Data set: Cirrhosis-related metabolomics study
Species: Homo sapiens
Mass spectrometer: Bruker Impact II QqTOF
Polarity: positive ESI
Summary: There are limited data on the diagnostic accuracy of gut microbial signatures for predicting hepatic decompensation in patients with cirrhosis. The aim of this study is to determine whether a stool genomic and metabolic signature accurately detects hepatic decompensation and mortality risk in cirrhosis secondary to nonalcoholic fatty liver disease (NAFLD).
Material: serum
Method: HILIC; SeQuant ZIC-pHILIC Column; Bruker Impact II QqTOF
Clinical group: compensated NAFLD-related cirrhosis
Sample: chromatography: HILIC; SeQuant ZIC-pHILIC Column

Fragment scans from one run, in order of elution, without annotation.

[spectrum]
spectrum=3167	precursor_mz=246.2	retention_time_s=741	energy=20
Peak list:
(70.1 175)
(246.2 999)

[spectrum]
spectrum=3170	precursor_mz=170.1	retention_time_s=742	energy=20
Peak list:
(95.1 239)
(96.1 999)
(97.1 250)
(109.1 414)
(124.1 400)
(125.1 113)
(126.1 149)
(170.1 587)

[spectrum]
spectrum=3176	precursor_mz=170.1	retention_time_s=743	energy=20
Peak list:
(83.1 116)
(95.1 274)
(96.1 999)
(97.1 233)
(109.1 425)
(124.1 275)
(126.1 104)
(170.1 498)

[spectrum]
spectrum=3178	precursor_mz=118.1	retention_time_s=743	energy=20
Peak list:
(118.1 999)

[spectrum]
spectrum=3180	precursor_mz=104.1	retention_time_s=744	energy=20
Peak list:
(104.1 999)

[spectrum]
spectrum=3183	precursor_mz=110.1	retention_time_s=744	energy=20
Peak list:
(81.0 351)
(82.1 729)
(83.1 999)
(110.1 420)

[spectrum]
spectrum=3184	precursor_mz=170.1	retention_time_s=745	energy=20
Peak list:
(83.1 134)
(95.1 335)
(96.1 999)
(97.1 202)
(109.1 335)
(124.1 368)
(126.1 198)
(170.1 419)

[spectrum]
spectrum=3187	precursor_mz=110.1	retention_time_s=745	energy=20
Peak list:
(81.0 430)
(82.1 744)
(83.1 999)
(110.1 393)

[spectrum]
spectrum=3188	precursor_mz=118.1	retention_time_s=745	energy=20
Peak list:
(118.1 999)

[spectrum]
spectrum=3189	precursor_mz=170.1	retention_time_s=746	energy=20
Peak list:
(83.1 105)
(95.1 269)
(96.1 999)
(97.1 176)
(109.1 256)
(124.1 211)
(125.1 105)
(126.1 141)
(170.1 360)

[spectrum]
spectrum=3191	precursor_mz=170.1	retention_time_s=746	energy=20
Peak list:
(68.1 79)
(83.1 98)
(95.1 255)
(96.1 999)
(97.1 231)
(109.1 267)
(124.1 267)
(125.1 86)
(126.1 163)
(170.1 388)

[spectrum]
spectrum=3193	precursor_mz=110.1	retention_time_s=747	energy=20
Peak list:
(81.0 464)
(82.1 999)
(83.1 799)
(93.0 268)
(110.1 503)

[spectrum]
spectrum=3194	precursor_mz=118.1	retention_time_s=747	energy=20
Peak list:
(118.1 999)

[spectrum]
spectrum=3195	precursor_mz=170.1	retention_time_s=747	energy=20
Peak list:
(95.1 255)
(96.1 999)
(97.1 145)
(109.1 398)
(124.1 310)
(126.1 115)
(170.1 445)

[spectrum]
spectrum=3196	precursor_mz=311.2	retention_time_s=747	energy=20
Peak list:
(110.1 422)
(156.1 999)
(311.2 78)

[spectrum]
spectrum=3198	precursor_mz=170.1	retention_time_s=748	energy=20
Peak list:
(81.0 73)
(83.1 80)
(95.1 215)
(96.1 999)
(97.1 138)
(109.1 368)
(124.1 210)
(126.1 124)
(170.1 472)

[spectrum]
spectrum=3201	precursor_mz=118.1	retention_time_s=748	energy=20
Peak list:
(118.1 999)

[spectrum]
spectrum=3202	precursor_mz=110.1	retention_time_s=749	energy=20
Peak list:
(81.0 280)
(82.1 999)
(83.1 601)
(110.1 292)

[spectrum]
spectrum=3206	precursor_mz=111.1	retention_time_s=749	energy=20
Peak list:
(81.0 326)
(82.1 843)
(83.1 932)
(93.0 327)
(111.1 999)

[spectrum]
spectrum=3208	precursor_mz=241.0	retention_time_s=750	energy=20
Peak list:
(120.0 999)

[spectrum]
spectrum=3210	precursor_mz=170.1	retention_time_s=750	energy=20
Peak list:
(83.1 119)
(95.1 251)
(96.1 999)
(97.1 146)
(109.1 512)
(124.1 241)
(126.1 261)
(170.1 547)

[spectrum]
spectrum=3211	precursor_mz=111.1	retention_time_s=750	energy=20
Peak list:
(82.1 949)
(83.1 999)
(111.1 626)

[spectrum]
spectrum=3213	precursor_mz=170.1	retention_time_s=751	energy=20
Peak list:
(68.1 89)
(83.1 162)
(95.1 291)
(96.1 999)
(97.1 189)
(109.1 354)
(124.1 248)
(126.1 181)
(170.1 566)

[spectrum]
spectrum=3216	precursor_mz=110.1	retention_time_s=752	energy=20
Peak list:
(81.0 369)
(82.1 999)
(83.1 780)
(110.1 574)

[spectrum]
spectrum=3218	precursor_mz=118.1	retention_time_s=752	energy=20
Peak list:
(118.1 999)

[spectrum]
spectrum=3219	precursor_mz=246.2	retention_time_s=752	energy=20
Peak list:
(88.1 244)
(228.2 241)
(246.2 999)

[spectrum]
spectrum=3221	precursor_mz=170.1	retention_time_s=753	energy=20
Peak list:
(68.1 67)
(83.1 72)
(95.1 270)
(96.1 999)
(97.1 209)
(109.1 344)
(124.1 219)
(126.1 158)
(170.1 485)

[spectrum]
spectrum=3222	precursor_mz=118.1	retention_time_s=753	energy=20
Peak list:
(118.1 999)

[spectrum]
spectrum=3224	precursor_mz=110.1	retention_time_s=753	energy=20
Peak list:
(81.0 435)
(82.1 999)
(83.1 846)
(110.1 660)

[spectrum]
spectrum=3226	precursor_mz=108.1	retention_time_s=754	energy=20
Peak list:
(81.0 999)
(82.1 933)
(83.1 823)

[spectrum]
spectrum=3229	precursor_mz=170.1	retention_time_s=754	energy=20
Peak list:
(83.1 92)
(95.1 266)
(96.1 999)
(97.1 179)
(109.1 376)
(124.1 249)
(126.1 121)
(170.1 514)

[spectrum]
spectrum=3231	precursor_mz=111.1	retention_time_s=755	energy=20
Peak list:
(82.1 993)
(83.1 999)
(111.1 509)

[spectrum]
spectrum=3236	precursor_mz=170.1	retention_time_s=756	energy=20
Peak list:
(83.1 101)
(95.1 323)
(96.1 999)
(97.1 259)
(109.1 427)
(124.1 227)
(126.1 235)
(170.1 431)

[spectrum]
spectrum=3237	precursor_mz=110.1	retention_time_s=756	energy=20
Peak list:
(81.0 401)
(82.1 999)
(83.1 704)
(93.0 319)
(110.1 595)

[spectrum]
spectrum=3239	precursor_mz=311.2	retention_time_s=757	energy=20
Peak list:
(110.1 351)
(156.1 999)
(157.1 95)

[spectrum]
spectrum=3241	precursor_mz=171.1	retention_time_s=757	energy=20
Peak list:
(68.1 103)
(83.1 70)
(95.1 235)
(96.1 999)
(97.1 132)
(109.1 336)
(124.1 154)
(125.1 77)
(126.1 163)

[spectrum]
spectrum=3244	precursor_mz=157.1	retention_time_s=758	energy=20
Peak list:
(81.0 35)
(82.1 73)
(83.1 233)
(93.0 99)
(95.1 85)
(110.1 999)
(111.1 86)

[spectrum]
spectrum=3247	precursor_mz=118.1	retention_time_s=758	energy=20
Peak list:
(118.1 999)

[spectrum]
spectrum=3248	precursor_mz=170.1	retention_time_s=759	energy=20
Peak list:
(83.1 110)
(95.1 290)
(96.1 999)
(97.1 206)
(109.1 406)
(124.1 225)
(126.1 193)
(170.1 520)

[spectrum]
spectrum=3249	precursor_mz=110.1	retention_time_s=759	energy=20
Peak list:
(81.0 744)
(82.1 892)
(83.1 999)
(93.0 448)
(110.1 865)

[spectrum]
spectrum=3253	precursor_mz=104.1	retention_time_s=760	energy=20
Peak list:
(104.1 999)

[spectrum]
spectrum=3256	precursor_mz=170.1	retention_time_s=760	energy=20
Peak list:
(83.1 74)
(95.1 249)
(96.1 999)
(97.1 142)
(109.1 240)
(124.1 189)
(126.1 228)
(170.1 493)

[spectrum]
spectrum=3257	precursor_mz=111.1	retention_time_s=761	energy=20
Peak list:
(82.1 905)
(83.1 999)
(111.1 604)

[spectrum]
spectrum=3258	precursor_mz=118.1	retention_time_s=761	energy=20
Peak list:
(118.1 999)

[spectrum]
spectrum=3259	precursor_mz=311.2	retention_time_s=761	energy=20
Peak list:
(110.1 291)
(156.1 999)

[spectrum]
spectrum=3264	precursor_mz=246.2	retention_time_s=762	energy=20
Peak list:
(88.1 256)
(228.2 206)
(246.2 999)

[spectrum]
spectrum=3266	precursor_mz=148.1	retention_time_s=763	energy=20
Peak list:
(84.0 999)
(102.1 248)

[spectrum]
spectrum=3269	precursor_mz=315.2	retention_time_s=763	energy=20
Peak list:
(81.1 121)
(107.1 109)
(135.1 141)
(193.1 348)
(299.2 112)
(315.2 999)

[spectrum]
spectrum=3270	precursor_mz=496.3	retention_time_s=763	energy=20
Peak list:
(104.1 477)
(184.1 639)
(496.3 999)

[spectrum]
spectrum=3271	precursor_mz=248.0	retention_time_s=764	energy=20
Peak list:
(70.1 261)
(88.1 318)
(116.0 309)
(133.0 419)
(246.2 999)

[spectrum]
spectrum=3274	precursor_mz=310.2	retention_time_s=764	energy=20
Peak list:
(223.1 56)
(295.2 999)
(296.2 196)

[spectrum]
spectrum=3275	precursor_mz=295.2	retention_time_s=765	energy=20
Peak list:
(295.2 999)

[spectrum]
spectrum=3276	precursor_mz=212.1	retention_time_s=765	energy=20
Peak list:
(212.1 999)

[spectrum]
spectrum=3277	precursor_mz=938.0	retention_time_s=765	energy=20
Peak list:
(593.0 999)
(708.0 721)

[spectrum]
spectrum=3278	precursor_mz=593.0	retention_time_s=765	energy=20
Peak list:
(133.0 718)
(231.0 358)
(248.0 999)
(363.0 656)

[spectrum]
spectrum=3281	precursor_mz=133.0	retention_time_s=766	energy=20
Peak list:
(86.1 999)

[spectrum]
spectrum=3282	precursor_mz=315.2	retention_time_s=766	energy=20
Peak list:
(81.1 110)
(93.1 206)
(107.1 125)
(109.1 98)
(135.1 109)
(193.1 306)
(259.2 144)
(299.2 125)
(313.2 252)
(315.2 999)

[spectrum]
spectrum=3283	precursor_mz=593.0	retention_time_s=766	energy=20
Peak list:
(133.0 610)
(231.0 249)
(248.0 999)
(363.0 836)

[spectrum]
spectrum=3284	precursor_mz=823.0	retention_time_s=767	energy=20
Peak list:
(156.1 913)
(593.0 999)

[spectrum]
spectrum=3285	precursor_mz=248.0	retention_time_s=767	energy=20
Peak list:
(88.1 211)
(116.0 497)
(133.0 999)
(246.2 960)

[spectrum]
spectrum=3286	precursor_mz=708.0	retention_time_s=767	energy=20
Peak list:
(133.0 517)
(248.0 556)
(363.0 859)
(478.0 999)

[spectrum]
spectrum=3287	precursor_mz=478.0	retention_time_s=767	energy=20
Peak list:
(133.0 999)
(248.0 522)

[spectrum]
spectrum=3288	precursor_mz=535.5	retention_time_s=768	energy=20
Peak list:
(248.0 999)

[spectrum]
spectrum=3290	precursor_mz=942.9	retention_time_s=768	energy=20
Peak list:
(156.1 941)
(595.0 659)
(598.0 999)
(713.0 706)

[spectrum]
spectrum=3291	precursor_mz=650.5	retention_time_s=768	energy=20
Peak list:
(133.0 999)
(363.0 739)

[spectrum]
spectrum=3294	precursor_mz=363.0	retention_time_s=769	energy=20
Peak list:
(133.0 999)

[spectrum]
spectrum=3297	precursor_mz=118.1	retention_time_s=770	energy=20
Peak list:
(118.1 999)

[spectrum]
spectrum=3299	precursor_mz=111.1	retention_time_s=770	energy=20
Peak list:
(81.0 364)
(82.1 999)
(83.1 590)
(111.1 513)

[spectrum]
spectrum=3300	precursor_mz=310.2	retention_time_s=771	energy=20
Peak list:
(223.1 47)
(295.2 999)
(296.2 171)

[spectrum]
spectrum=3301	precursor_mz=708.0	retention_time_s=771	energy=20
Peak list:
(156.1 497)
(248.0 921)
(363.0 999)
(478.0 776)

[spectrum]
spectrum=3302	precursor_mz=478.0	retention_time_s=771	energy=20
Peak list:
(133.0 999)
(248.0 883)

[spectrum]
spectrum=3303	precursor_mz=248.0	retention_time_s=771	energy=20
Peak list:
(88.1 326)
(116.0 519)
(133.0 736)
(228.2 278)
(246.2 999)

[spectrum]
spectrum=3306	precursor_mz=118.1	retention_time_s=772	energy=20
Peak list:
(118.1 999)

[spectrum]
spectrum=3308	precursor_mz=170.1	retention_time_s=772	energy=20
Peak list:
(95.1 278)
(96.1 999)
(109.1 294)
(126.1 278)
(170.1 441)
